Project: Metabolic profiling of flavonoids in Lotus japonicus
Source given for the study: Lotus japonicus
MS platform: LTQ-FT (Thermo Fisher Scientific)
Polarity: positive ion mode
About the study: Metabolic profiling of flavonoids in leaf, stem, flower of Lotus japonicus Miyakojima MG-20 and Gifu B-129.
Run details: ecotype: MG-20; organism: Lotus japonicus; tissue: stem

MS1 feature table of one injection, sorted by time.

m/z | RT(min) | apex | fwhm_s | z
1203.4379 | 33.92 | 1.2e4 | 18 | 1
812.9903 | 33.93 | 3.1e4 | 12 | -
1190.3271 | 33.93 | 1.9e4 | 13 | 1
249.2059 | 33.93 | 1.7e4 | 10 | -
633.1215 | 33.93 | 1.6e4 | 18 | 1
480.9835 | 33.93 | 1.2e4 | 9 | -
216.5560 | 33.93 | 1.1e4 | 12 | 2
818.9816 | 33.95 | 3.5e4 | 13 | 1
1208.2967 | 33.95 | 2.8e4 | 13 | 1
298.5850 | 33.95 | 1.7e4 | 9 | -
287.0550 | 33.95 | 1.6e4 | 9 | -
606.1559 | 33.95 | 1.5e4 | 16 | 2
1213.2599 | 33.95 | 9.6e3 | 15 | -
216.5572 | 33.97 | 1.2e4 | 11 | 2
622.6268 | 33.97 | 1.1e4 | 13 | -
376.0380 | 33.98 | 3.6e4 | 40 | -
1189.3234 | 33.98 | 2.9e4 | 13 | -
433.1065 | 33.98 | 2.9e4 | 11 | -
1258.3140 | 33.98 | 1.6e4 | 14 | -
674.1305 | 33.98 | 1.5e4 | 13 | -
1254.2374 | 33.98 | 1.4e4 | 14 | -
605.6443 | 33.98 | 1.1e4 | 10 | 1
311.9946 | 33.98 | 9.8e3 | 6 | -
1289.2478 | 33.98 | 9.2e3 | 14 | -
814.9642 | 33.98 | 8.3e3 | 12 | -
1208.7983 | 34.00 | 3.6e4 | 12 | 1
605.6540 | 34.00 | 2.4e4 | 16 | -
1227.2790 | 34.00 | 1.5e4 | 12 | -
595.1253 | 34.00 | 1.4e4 | 11 | 1
1251.2369 | 34.01 | 3.2e4 | 14 | -
595.2070 | 34.01 | 8.4e3 | 11 | 1
1211.2539 | 34.03 | 3.6e4 | 16 | -
807.2358 | 34.03 | 1.6e4 | 9 | 2
595.1226 | 34.03 | 1.5e4 | 11 | -
1255.2346 | 34.03 | 1.3e4 | 14 | 1
320.5867 | 34.03 | 1.1e4 | 4 | -
406.6248 | 34.04 | 9.9e3 | 6 | -
249.2059 | 34.06 | 1.7e4 | 10 | -
835.2261 | 34.08 | 2.5e4 | 8 | 1
308.5743 | 34.08 | 1.4e4 | 20 | 2
271.1878 | 34.11 | 2.8e4 | 18 | -
603.2329 | 34.12 | 1.8e4 | 9 | 1
586.2525 | 34.12 | 1.4e4 | 9 | -
249.2058 | 34.16 | 1.9e4 | 9 | 1
540.6121 | 34.16 | 1.2e4 | 12 | -
1126.6858 | 34.16 | 1.1e4 | 14 | -
631.7999 | 34.16 | 9.0e3 | 7 | 2
534.2114 | 34.17 | 1.7e4 | 25 | -
811.9188 | 34.17 | 1.3e4 | 24 | -
495.1130 | 34.19 | 1.3e4 | 9 | 1
304.6405 | 34.19 | 9.2e3 | 22 | -
308.0005 | 34.22 | 2.3e4 | 43 | -
561.8396 | 34.22 | 1.3e4 | 22 | 1
739.2568 | 34.22 | 1.0e4 | 7 | 1
824.3715 | 34.24 | 9.7e3 | 7 | 2
865.2367 | 34.28 | 1.9e4 | 8 | 1
312.5881 | 34.28 | 1.4e4 | 3 | 2
647.1580 | 34.29 | 2.6e4 | 7 | 1
1107.9953 | 34.29 | 8.6e3 | 15 | -
1241.3155 | 34.31 | 2.4e4 | 7 | 1
312.5885 | 34.31 | 2.1e4 | 5 | 2
399.1609 | 34.31 | 9.6e3 | 11 | -
634.6524 | 34.32 | 2.3e4 | 13 | 1
309.9976 | 34.32 | 2.1e4 | 24 | -
1243.2417 | 34.32 | 1.6e4 | 12 | 1
463.1234 | 34.32 | 1.3e4 | 9 | -
731.1381 | 34.32 | 1.2e4 | 14 | -
312.5858 | 34.32 | 9.6e3 | 9 | 2
271.1878 | 34.34 | 3.2e4 | 25 | -
586.2528 | 34.34 | 2.9e4 | 8 | 1
672.1328 | 34.34 | 9.8e3 | 13 | -
911.2178 | 34.36 | 3.7e4 | 12 | 2
249.2058 | 34.36 | 1.9e4 | 11 | 1
224.5524 | 34.36 | 1.4e4 | 10 | 2
817.9885 | 34.36 | 1.3e4 | 15 | -
605.6538 | 34.36 | 1.1e4 | 12 | 2
1209.8014 | 34.36 | 1.1e4 | 9 | -
771.2338 | 34.36 | 1.1e4 | 8 | 1
298.0824 | 34.37 | 3.5e4 | 10 | 2
818.9815 | 34.37 | 2.3e4 | 13 | 1
1208.2969 | 34.37 | 2.3e4 | 9 | 1
1335.3814 | 34.37 | 1.6e4 | 8 | 1
1251.2368 | 34.37 | 1.4e4 | 12 | 1
370.6125 | 34.37 | 1.2e4 | 6 | 2
887.2813 | 34.39 | 2.9e4 | 7 | 1
224.5540 | 34.39 | 1.8e4 | 10 | 2
224.5547 | 34.39 | 1.6e4 | 12 | 2
635.2332 | 34.39 | 1.3e4 | 10 | -
635.1540 | 34.41 | 1.6e4 | 13 | -
815.9908 | 34.41 | 1.4e4 | 13 | -
303.0498 | 34.41 | 1.2e4 | 9 | -
739.1317 | 34.41 | 9.8e3 | 16 | -
1208.7982 | 34.42 | 2.3e4 | 11 | -
593.0742 | 34.42 | 1.1e4 | 15 | -
298.5851 | 34.42 | 9.0e3 | 11 | -
475.1808 | 34.44 | 1.1e4 | 10 | -
595.1942 | 34.45 | 8.9e3 | 12 | -
865.2365 | 34.47 | 1.2e4 | 7 | 1
585.0798 | 34.47 | 1.0e4 | 19 | -
1107.4923 | 34.47 | 9.2e3 | 6 | 1
510.2090 | 34.47 | 8.5e3 | 8 | -
235.1803 | 34.48 | 3.0e4 | 44 | -
468.2439 | 34.48 | 9.5e3 | 8 | -
548.2270 | 34.48 | 9.4e3 | 46 | -
473.1991 | 34.50 | 9.6e3 | 8 | -
481.0888 | 34.50 | 9.6e3 | 6 | -
1097.2365 | 34.53 | 1.8e4 | 8 | 1
1075.2547 | 34.53 | 8.9e3 | 5 | -
597.1447 | 34.55 | 2.6e4 | 10 | 1
983.1693 | 34.55 | 1.2e4 | 8 | 1
503.0793 | 34.57 | 3.1e4 | 10 | 1
411.1397 | 34.57 | 2.5e4 | 10 | 1
481.0892 | 34.57 | 2.1e4 | 5 | 1
240.5488 | 34.57 | 1.0e4 | 9 | 2
308.0005 | 34.60 | 2.5e4 | 37 | -
433.1216 | 34.60 | 1.0e4 | 9 | -
763.2047 | 34.62 | 1.5e4 | 8 | 1
370.6121 | 34.62 | 1.2e4 | 7 | 2
309.9975 | 34.63 | 1.7e4 | 5 | -
304.6406 | 34.63 | 8.7e3 | 27 | -
249.2059 | 34.65 | 1.8e4 | 19 | -
617.2482 | 34.65 | 1.1e4 | 9 | -
1067.2260 | 34.70 | 1.0e4 | 9 | -
435.0921 | 34.72 | 3.4e4 | 9 | 1
914.4932 | 34.72 | 1.1e4 | 7 | -
271.1878 | 34.73 | 2.8e4 | 12 | -
1021.2204 | 34.73 | 1.6e4 | 7 | 1
955.2467 | 34.75 | 1.2e4 | 11 | -
249.2058 | 34.76 | 1.7e4 | 9 | -
575.6431 | 34.76 | 1.1e4 | 6 | 2
1183.2203 | 34.76 | 1.0e4 | 6 | 1
866.2018 | 34.78 | 1.8e4 | 7 | 2
584.1283 | 34.78 | 1.6e4 | 8 | 2
1129.3009 | 34.78 | 9.0e3 | 7 | -
377.0413 | 34.78 | 8.7e3 | 43 | -
287.0544 | 34.80 | 2.6e4 | 6 | -
309.9975 | 34.80 | 2.0e4 | 10 | -
1229.2259 | 34.80 | 1.8e4 | 8 | 1
1173.4275 | 34.80 | 1.3e4 | 9 | 1
889.2047 | 34.81 | 1.8e4 | 7 | 2
607.1312 | 34.81 | 1.5e4 | 9 | 2
283.0771 | 34.81 | 9.6e3 | 8 | -
311.9945 | 34.81 | 8.8e3 | 9 | -
615.1170 | 34.81 | 8.5e3 | 5 | -
1192.3342 | 34.81 | 8.4e3 | 8 | -
912.2073 | 34.83 | 1.5e4 | 8 | 2
1237.2208 | 34.83 | 1.1e4 | 8 | 1
638.1202 | 34.86 | 1.2e4 | 6 | 2
1246.3032 | 34.86 | 9.7e3 | 15 | -
655.1246 | 34.86 | 9.7e3 | 18 | -
621.6488 | 34.86 | 9.3e3 | 17 | 2
449.1007 | 34.86 | 8.4e3 | 8 | -
203.7217 | 34.88 | 2.6e4 | 10 | 3
611.1381 | 34.88 | 2.2e4 | 19 | -
1283.2263 | 34.88 | 1.6e4 | 17 | 1
815.9906 | 34.88 | 1.1e4 | 25 | -
1219.4327 | 34.89 | 1.8e4 | 18 | -
935.2101 | 34.89 | 1.3e4 | 15 | 2
674.1303 | 34.89 | 1.3e4 | 25 | -
903.2549 | 34.89 | 9.5e3 | 8 | 1
672.1326 | 34.89 | 8.8e3 | 25 | -
630.6356 | 34.91 | 1.5e4 | 16 | -
345.5706 | 34.91 | 1.0e4 | 11 | -
1115.4904 | 34.91 | 9.8e3 | 15 | 2
695.1127 | 34.91 | 9.7e3 | 17 | -
896.1999 | 34.93 | 1.8e4 | 10 | 1
287.0549 | 34.94 | 3.7e4 | 11 | -
309.9975 | 34.94 | 1.9e4 | 9 | -
673.0740 | 34.94 | 8.3e3 | 12 | -
630.1339 | 34.96 | 3.3e4 | 17 | -
1245.2999 | 34.98 | 2.9e4 | 17 | -
1220.4361 | 34.98 | 1.3e4 | 18 | -
1221.3130 | 34.99 | 1.4e4 | 15 | -
1259.2614 | 34.99 | 1.3e4 | 16 | 1
306.0798 | 34.99 | 1.3e4 | 19 | -
549.2539 | 34.99 | 1.3e4 | 9 | -
350.1441 | 34.99 | 1.2e4 | 4 | -
1116.4935 | 34.99 | 8.3e3 | 18 | -
1275.2318 | 35.01 | 2.7e4 | 17 | 1
203.7219 | 35.01 | 2.5e4 | 10 | 3
203.7196 | 35.01 | 2.3e4 | 8 | 3
203.7208 | 35.01 | 2.1e4 | 15 | 3
641.1709 | 35.01 | 2.1e4 | 10 | 1
316.5716 | 35.01 | 1.6e4 | 19 | 2
492.2437 | 35.01 | 1.5e4 | 9 | -
791.2574 | 35.01 | 1.5e4 | 9 | 1
649.1161 | 35.01 | 1.4e4 | 18 | 1
449.1008 | 35.01 | 1.1e4 | 7 | -
316.5689 | 35.01 | 8.7e3 | 19 | 2
786.3021 | 35.02 | 3.6e4 | 9 | 1
751.2649 | 35.02 | 1.9e4 | 9 | 1
542.2076 | 35.02 | 1.7e4 | 10 | 1
665.0802 | 35.02 | 1.1e4 | 13 | -
769.2761 | 35.02 | 1.1e4 | 10 | -
572.2385 | 35.02 | 9.3e3 | 9 | -
457.2066 | 35.02 | 8.3e3 | 7 | -
378.0350 | 35.04 | 3.8e4 | 80 | -
1129.3379 | 35.04 | 1.4e4 | 10 | 1
249.2057 | 35.06 | 1.8e4 | 4 | -
521.2226 | 35.07 | 2.3e4 | 9 | 1
